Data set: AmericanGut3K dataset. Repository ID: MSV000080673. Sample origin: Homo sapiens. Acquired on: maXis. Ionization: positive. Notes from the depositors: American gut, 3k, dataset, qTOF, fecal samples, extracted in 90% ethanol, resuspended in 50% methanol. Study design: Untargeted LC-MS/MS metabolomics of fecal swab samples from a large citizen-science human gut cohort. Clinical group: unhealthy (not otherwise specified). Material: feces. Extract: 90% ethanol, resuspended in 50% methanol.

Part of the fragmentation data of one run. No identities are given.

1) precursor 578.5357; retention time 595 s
BEGIN PEAKS
    83.0840  7
    85.1009  26
    111.1215  7
    113.1314  13
    117.0885  19
    118.0900  7
    155.1757  7
    227.1998  35
    233.1721  13
    252.2678  6
    253.2893  17
    254.2939  8
    296.2934  7
    311.3315  28
    312.3326  16
    369.3760  37
    382.3445  7
    537.5415  6
    561.5092  100
    562.5139  55
    563.5157  16
    575.3694  12
    575.4164  13
    575.4628  64
    576.3704  6
    576.4666  26
    576.5219  14
    578.5402  38
END PEAKS

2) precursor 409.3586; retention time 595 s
BEGIN PEAKS
    173.1072  1
    178.1304  2
    185.1025  6
    186.1164  14
    187.0891  2
    187.1222  20
    188.1228  5
    189.1697  2
    195.1152  2
    198.1101  2
    199.1220  2
    200.1260  6
    213.1376  2
    228.1687  1
    240.1569  1
    282.2752  2
    317.2076  2
    325.2601  2
    350.1913  2
    364.2794  2
    379.3057  2
    394.3348  2
    394.3669  2
    406.7244  2
    406.9854  2
    407.3191  3
    407.4224  4
    409.3582  100
END PEAKS

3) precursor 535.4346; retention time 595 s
BEGIN PEAKS
    101.0699  2
    236.2359  2
    252.2699  11
    256.2617  1
    264.2687  100
    265.2724  9
    282.2810  15
    283.2822  3
    490.4975  3
    502.5009  5
    520.5107  53
    521.5123  6
END PEAKS

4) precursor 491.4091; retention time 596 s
BEGIN PEAKS
    95.0841  8
    96.9664  7
    158.9644  8
    161.1300  6
    185.1197  6
    242.2864  8
    252.2655  5
    255.1363  10
    279.1591  8
    281.1601  5
    343.3053  7
    356.2946  8
    361.3018  9
    377.3720  10
    431.3857  8
    435.2745  7
    474.4094  9
    488.3514  13
    488.4886  6
    489.3607  10
    489.4062  7
    491.4137  100
END PEAKS

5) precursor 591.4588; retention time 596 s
BEGIN PEAKS
    81.0682  6
    147.1151  6
    185.1590  5
    190.1259  5
    193.1224  9
    195.2153  7
    202.7932  6
    266.2888  9
    274.2783  5
    279.2295  10
    281.0565  7
    284.2910  9
    285.2993  9
    503.4010  8
    526.4280  5
    531.4298  7
    572.5298  12
    573.5584  8
    583.3768  11
    588.5269  15
    588.8755  6
    589.3489  20
    589.3799  14
    589.4401  15
    589.4902  17
    589.5856  6
    589.8250  7
    591.4633  100
END PEAKS

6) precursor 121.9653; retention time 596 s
BEGIN PEAKS
    82.0648  4
    95.0579  5
    107.0593  5
    121.9656  100
END PEAKS

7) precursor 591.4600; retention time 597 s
BEGIN PEAKS
    154.1137  5
    159.1175  6
    165.0923  7
    218.1626  5
    264.1448  4
    265.2464  5
    284.2930  10
    303.1967  5
    304.2351  5
    308.2372  5
    308.2983  5
    309.2765  4
    503.4025  8
    504.4097  7
    505.4254  5
    545.3505  5
    570.5178  5
    572.5294  8
    573.5360  6
    587.9180  5
    588.4123  8
    588.5018  14
    588.5606  12
    589.3931  12
    589.4539  11
    589.5078  7
    589.5369  10
    591.4614  100
END PEAKS

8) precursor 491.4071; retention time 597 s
BEGIN PEAKS
    177.1636  6
    187.0292  11
    253.2741  6
    293.1981  8
    350.3555  6
    439.2575  9
    473.3958  6
    488.1996  13
    488.2690  6
    488.3313  16
    488.4090  6
    489.2676  10
    489.3079  11
    489.3758  5
    491.4069  100
END PEAKS

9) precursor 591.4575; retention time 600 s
BEGIN PEAKS
    115.0343  6
    121.1043  4
    143.1146  8
    253.2746  5
    264.2693  26
    265.2689  6
    266.2806  6
    302.2976  4
    321.1048  4
    341.2920  4
    419.3081  4
    447.3421  23
    448.3458  8
    503.4117  8
    532.3334  4
    545.4375  4
    551.2897  5
    554.5273  4
    559.5074  4
    572.5436  12
    573.5485  6
    588.0292  4
    588.3962  11
    588.5248  30
    589.3850  7
    589.4481  5
    589.5342  12
    591.4561  100
END PEAKS

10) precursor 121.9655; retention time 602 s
BEGIN PEAKS
    100.9486  3
    103.9573  4
    121.9665  100
END PEAKS

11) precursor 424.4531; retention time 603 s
BEGIN PEAKS
    89.0575  2
    101.0665  1
    144.1449  1
    172.1760  2
    195.1240  1
    196.1356  3
    200.2001  6
    201.2049  1
    239.1620  2
    256.2643  1
    257.2602  1
    311.1241  1
    340.3591  1
    345.3220  1
    355.1814  1
    359.2082  1
    363.1712  1
    365.2203  1
    371.1454  1
    377.2455  2
    379.3071  2
    382.1761  1
    422.3562  1
    422.4015  3
    424.4533  100
END PEAKS

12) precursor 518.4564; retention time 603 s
BEGIN PEAKS
    86.0963  10
    89.0553  8
    121.1022  7
    154.1409  5
    210.1213  5
    239.2453  6
    243.1506  6
    251.1787  9
    252.2681  7
    262.1821  7
    264.2679  61
    299.0098  8
    331.2591  6
    431.0113  6
    439.4021  5
    479.3191  15
    498.3695  5
    499.3673  6
    500.3521  12
    504.4654  6
    508.7319  9
    515.3010  12
    515.3527  100
    516.3138  7
    516.3732  34
    516.4268  18
    516.4706  12
    518.4523  23
END PEAKS

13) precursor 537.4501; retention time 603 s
BEGIN PEAKS
    95.0843  2
    101.0731  3
    147.1187  2
    252.2701  11
    253.2718  3
    256.2717  4
    264.2145  2
    264.2691  42
    265.2726  11
    268.2627  3
    270.2838  14
    282.2796  8
    284.2958  4
    285.3011  2
    302.3085  3
    475.3134  2
    479.3317  3
    490.4941  2
    495.3661  4
    496.3872  6
    504.4995  2
    505.3650  2
    520.5095  16
    521.5137  10
    522.5275  22
    523.5323  4
    530.7798  2
    537.4486  100
END PEAKS

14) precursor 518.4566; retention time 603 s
BEGIN PEAKS
    89.0608  13
    101.0696  9
    193.0457  7
    222.2278  11
    227.1927  5
    232.1727  8
    234.1279  6
    252.2738  6
    255.2361  5
    264.2666  33
    265.2732  7
    270.2776  8
    281.0544  5
    282.2841  5
    311.2957  6
    358.8653  11
    397.3597  5
    416.0258  7
    442.4269  7
    443.4143  5
    473.4076  5
    478.2148  6
    479.3265  20
    479.7435  7
    502.4868  6
    515.3547  100
    516.3682  32
    518.4603  32
END PEAKS

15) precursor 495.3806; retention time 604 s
BEGIN PEAKS
    88.0432  5
    98.9835  7
    113.0929  6
    135.1138  3
    145.0823  4
    158.9651  3
    170.1873  5
    194.1195  3
    208.1002  4
    267.1619  4
    277.1900  3
    298.3098  3
    308.2631  4
    341.1120  4
    406.4224  5
    426.7947  4
    433.3569  4
    435.2178  8
    435.2730  3
    450.1801  5
    453.3495  5
    476.4977  5
    485.4615  4
    493.2348  4
    493.3510  4
    493.4158  4
    493.5438  13
    495.3829  100
END PEAKS

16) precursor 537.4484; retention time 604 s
BEGIN PEAKS
    101.0701  3
    121.0998  1
    170.1904  1
    251.1858  1
    252.2679  3
    253.2684  1
    256.2664  3
    264.2680  14
    265.2693  4
    266.2817  2
    270.2792  2
    280.3018  1
    281.2951  1
    282.2874  4
    284.2922  3
    311.3025  1
    322.1425  1
    392.0197  1
    442.4178  2
    491.2590  1
    495.3810  7
    496.3844  2
    504.5121  3
    520.5046  14
    521.5148  5
    522.5207  8
    534.5200  1
    537.4488  100
END PEAKS

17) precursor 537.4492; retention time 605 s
BEGIN PEAKS
    95.0845  3
    101.0694  3
    252.2676  6
    256.2586  2
    264.2702  14
    265.2766  5
    266.2863  4
    282.2764  5
    283.2889  2
    284.2956  4
    299.3061  3
    302.3143  3
    379.8090  2
    415.2171  2
    428.2991  2
    487.3261  2
    495.3318  2
    495.3852  10
    496.3850  5
    518.4313  2
    520.5067  11
    521.5005  4
    522.5259  8
    523.5507  2
    534.5123  2
    535.3564  2
    535.4318  2
    537.4500  100
END PEAKS

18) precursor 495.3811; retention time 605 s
BEGIN PEAKS
    93.0681  6
    98.9792  5
    141.1650  6
    151.1171  9
    170.0840  5
    188.9012  9
    208.1120  7
    212.2374  7
    218.0885  6
    231.1892  8
    241.0659  6
    250.2691  6
    285.3008  8
    297.3277  8
    381.7928  6
    435.2737  12
    444.2973  7
    448.4170  9
    455.3438  9
    455.8428  6
    457.3453  13
    475.4134  7
    481.4144  6
    493.2326  18
    493.3157  9
    493.3736  12
    493.5464  11
    495.3842  100
END PEAKS

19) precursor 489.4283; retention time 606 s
BEGIN PEAKS
    82.9454  3
    84.0192  3
    137.0975  4
    165.0903  5
    207.1004  15
    207.1354  2
    246.2404  3
    294.1103  3
    321.2373  3
    345.3230  3
    427.1832  2
    448.0108  3
    473.4019  12
    474.3824  5
    474.4255  3
    474.4553  3
    478.4158  3
    486.3496  4
    486.4139  3
    487.3237  15
    487.3601  22
    487.4633  4
    489.4288  100
END PEAKS

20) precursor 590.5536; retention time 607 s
BEGIN PEAKS
    80.9450  3
    82.0645  2
    83.0829  2
    118.0882  3
    236.2336  2
    250.1741  3
    252.2677  9
    253.2705  5
    254.2814  5
    262.2539  5
    264.2685  100
    265.2737  26
    266.2672  5
    280.2580  2
    282.2818  9
    284.2871  3
    293.3040  2
    554.5269  8
    555.5306  2
    562.9660  3
    572.5397  55
    573.5424  30
    574.5563  8
    587.4124  3
    587.5236  47
    588.3959  4
    588.5165  16
    588.8770  2
END PEAKS

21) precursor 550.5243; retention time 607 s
BEGIN PEAKS
    80.9480  6
    101.0712  9
    252.2677  8
    253.2733  18
    255.2361  8
    264.2690  100
    265.2719  27
    266.2880  7
    278.2865  16
    282.0379  8
    282.2781  20
    311.1445  8
    364.7713  7
    431.2039  7
    479.3230  28
    480.1831  11
    481.3327  6
    489.4330  10
    505.5266  6
    514.4967  13
    515.5037  7
    516.5266  7
    532.5114  35
    533.4985  9
    534.5128  24
    535.5223  11
    547.5274  8
    548.5239  11
END PEAKS

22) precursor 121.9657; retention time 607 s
BEGIN PEAKS
    121.0661  3
    121.9651  100
    122.0610  4
    122.0926  7
END PEAKS

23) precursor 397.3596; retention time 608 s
BEGIN PEAKS
    87.9792  1
    90.9769  1
    128.1092  2
    157.0708  1
    158.9696  1
    170.0827  3
    171.0917  1
    172.0926  1
    173.1080  1
    174.1168  2
    185.1090  2
    186.1145  6
    187.1232  37
    188.1283  9
    199.1247  4
    200.1350  3
    213.1386  4
    228.1449  1
    275.2897  1
    382.3111  2
    382.3910  1
    384.6979  1
    395.1694  2
    395.2157  2
    395.2453  1
    395.3471  2
    395.4019  2
    397.3584  100
END PEAKS

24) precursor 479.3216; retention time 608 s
BEGIN PEAKS
    98.9830  8
    99.1177  7
    239.1595  5
    267.1696  8
    268.1810  3
    268.2961  4
    283.0682  5
    311.1331  5
    316.1783  6
    339.2881  4
    348.2450  3
    366.1425  3
    371.8293  5
    393.2015  3
    424.3665  5
    431.3497  8
    459.3745  3
    465.3496  3
    476.2946  3
    476.3986  3
    477.2191  4
    477.3820  8
    479.3274  100
END PEAKS

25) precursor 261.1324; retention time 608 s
BEGIN PEAKS
    90.9748  8
    163.0717  4
    189.0940  4
    214.1737  5
    229.2238  9
    245.1486  6
    261.1312  100
END PEAKS

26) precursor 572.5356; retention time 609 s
BEGIN PEAKS
    95.0839  5
    101.1063  5
    111.0842  7
    115.0740  9
    121.1001  6
    125.1311  6
    135.1174  6
    154.1456  5
    155.1883  7
    200.1982  5
    216.0298  5
    231.1363  8
    264.2703  100
    265.2549  10
    283.2775  5
    310.0412  6
    337.3042  10
    343.0602  7
    355.3223  21
    356.3272  13
    369.3581  7
    371.2240  6
    377.3019  32
    457.2614  5
    470.0798  5
    554.5216  6
    569.3069  8
    570.4046  6
END PEAKS

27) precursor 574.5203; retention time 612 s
BEGIN PEAKS
    83.0863  3
    107.0892  3
    112.0840  2
    115.1176  3
    121.1013  2
    201.1877  2
    264.2711  21
    265.2616  8
    266.2283  2
    270.2477  2
    276.8145  2
    278.2802  3
    280.2702  2
    283.2628  3
    296.2900  3
    337.3156  5
    349.2746  2
    355.3176  10
    358.2738  2
    365.6736  2
    377.3013  77
    378.3046  12
    437.2066  2
    571.4292  3
    572.3952  4
    572.4738  5
    572.5294  9
    574.5186  100
END PEAKS

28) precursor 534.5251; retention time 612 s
BEGIN PEAKS
    109.0950  8
    165.0913  7
    178.0783  10
    247.0031  7
    252.2710  13
    264.2683  85
    265.2708  19
    270.2801  9
    277.1881  10
    278.2874  16
    279.2796  8
    282.2760  17
    296.2948  13
    297.2991  11
    302.1793  7
    330.9304  7
    459.2525  8
    485.3364  7
    513.4630  12
    516.5228  10
    516.9364  8
    531.3364  16
    531.3804  16
    531.4323  7
    531.4803  7
    532.3674  29
    532.4861  9
    534.5284  100
END PEAKS

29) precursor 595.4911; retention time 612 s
BEGIN PEAKS
    101.0671  1
    123.0450  1
    125.0817  1
    135.1152  2
    157.1225  1
    165.0887  1
    203.1814  1
    252.2704  3
    253.2732  2
    262.2435  2
    264.2706  7
    265.2372  2
    265.2667  7
    335.2954  2
    343.3144  1
    360.3813  2
    383.2242  1
    495.4572  1
    525.2809  2
    557.4330  1
    574.4133  2
    574.5317  2
    593.3132  2
    593.3581  3
    593.4501  25
    593.5894  2
    593.9323  2
    595.4930  100
END PEAKS

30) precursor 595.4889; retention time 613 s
BEGIN PEAKS
    80.9473  1
    222.9656  1
    227.2038  1
    238.0222  1
    264.2651  8
    265.2708  3
    266.2819  2
    283.2583  1
    283.2822  2
    284.2634  1
    311.1827  1
    312.3267  1
    355.1949  1
    362.9852  1
    445.2688  1
    473.4359  1
    534.4240  1
    534.5242  1
    556.3071  1
    556.4436  1
    573.1028  1
    574.5563  1
    577.4733  1
    593.3584  1
    593.4562  19
    593.5118  1
    593.5475  1
    595.4922  100
END PEAKS
